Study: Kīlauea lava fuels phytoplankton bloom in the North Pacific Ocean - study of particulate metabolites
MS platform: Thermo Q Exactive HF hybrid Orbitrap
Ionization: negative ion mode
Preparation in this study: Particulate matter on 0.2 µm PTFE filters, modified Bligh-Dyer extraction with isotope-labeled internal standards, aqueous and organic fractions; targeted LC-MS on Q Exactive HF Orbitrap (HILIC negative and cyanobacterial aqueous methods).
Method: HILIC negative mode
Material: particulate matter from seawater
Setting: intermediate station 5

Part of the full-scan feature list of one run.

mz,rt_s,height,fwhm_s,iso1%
146.8659,657,6.8e6,28,-
144.8688,657,6.7e6,27,-
148.8630,657,2.0e6,29,-
195.9758,657,7.2e5,9,-
130.8882,658,2.0e8,42,11
128.8912,658,1.8e8,41,13
134.8826,658,1.5e7,41,6
243.0988,658,4.7e5,10,-
256.7674,658,4.2e5,29,-
224.8120,660,1.2e7,3,23
222.8148,660,6.2e6,3,26
110.9250,660,4.8e6,5,13
228.8062,660,4.5e6,3,18
206.8457,660,1.2e6,3,-
126.9027,660,1.1e6,4,-
188.8794,660,9.8e5,4,-
114.9193,660,9.7e5,4,-
186.8823,660,8.2e5,4,-
204.8486,660,7.7e5,3,-
208.8429,660,7.4e5,3,-
170.9132,660,6.6e5,5,15
190.8766,660,5.3e5,3,-
138.9201,660,4.1e5,5,-
96.9687,661,3.1e6,34,-
132.8670,661,2.2e6,5,-
134.8937,661,1.7e6,5,-
98.9658,661,1.4e6,31,-
168.9160,661,6.6e5,4,-
136.8623,661,6.4e5,7,-
136.8908,661,5.3e5,5,-
92.9588,662,2.2e6,38,13
134.8642,662,1.7e6,5,-
108.9364,662,6.6e5,15,-
150.9497,662,6.3e5,42,-
120.9539,662,4.6e5,23,14
248.9735,663,2.2e7,215,-
80.9157,663,3.0e6,110,-
78.9177,663,2.4e6,35,-
61.9871,663,1.3e6,18,-
115.0027,665,9.7e5,9,5
71.0127,665,3.7e5,8,-
106.0400,666,6.4e5,4,-
124.0064,669,2.3e6,14,-
116.9276,669,4.9e5,210,-
61.9871,670,1.4e6,16,-
128.0316,670,9.4e5,13,-
76.9689,670,5.8e5,11,-
75.9934,672,7.6e5,17,-
249.9769,674,5.1e5,225,-
123.9011,675,6.9e5,19,-
106.0400,687,3.7e5,4,-
61.9871,688,1.5e6,190,-
60.9828,689,3.7e5,23,-
145.0610,693,4.3e5,11,-
352.1465,696,4.4e5,11,-
267.0726,698,8.9e6,10,9
353.1499,698,3.5e6,11,-
389.1267,698,1.4e6,9,-
391.1234,698,4.3e5,9,-
76.9689,699,1.1e6,73,-
60.9832,699,5.1e5,33,-
331.1154,701,3.8e5,8,-
94.9795,702,4.9e6,100,-
102.9877,702,7.5e5,65,-
219.0509,703,8.6e5,10,10
106.0400,705,7.7e5,6,-
166.0537,705,5.0e5,210,-
78.9177,709,1.7e6,16,-
165.0187,710,9.4e5,10,10
115.0027,711,1.7e6,11,5
71.0127,711,6.6e5,11,-
134.9810,712,5.0e5,52,-
61.0018,712,4.5e5,4,-
60.9830,714,4.2e5,7,-
123.9011,716,8.8e5,54,-
78.9177,720,1.6e6,17,-
106.0400,720,7.1e5,7,-
61.1147,722,3.9e5,6,-
121.0285,723,5.3e5,12,-
165.0187,725,1.3e6,10,11
92.9588,726,1.0e6,73,-
351.0416,731,1.9e6,12,12
102.9876,731,6.9e5,18,-
106.0400,733,1.3e6,4,-
107.0353,733,4.9e5,5,-
61.0006,736,5.7e5,51,-
106.0400,739,7.5e5,4,-
60.9831,741,5.6e5,28,-
146.0451,742,3.3e6,8,6
78.9177,742,1.6e6,20,-
186.0254,742,6.2e5,7,13
128.0344,742,5.7e5,7,-
346.8724,743,8.9e5,211,-
102.0550,743,4.7e5,8,-
317.0553,745,8.8e5,9,10
134.8938,745,4.7e5,5,-
283.2647,748,3.9e5,181,-
389.1267,749,5.8e5,9,-
341.1094,749,3.7e5,10,-
353.1499,750,3.4e6,10,-
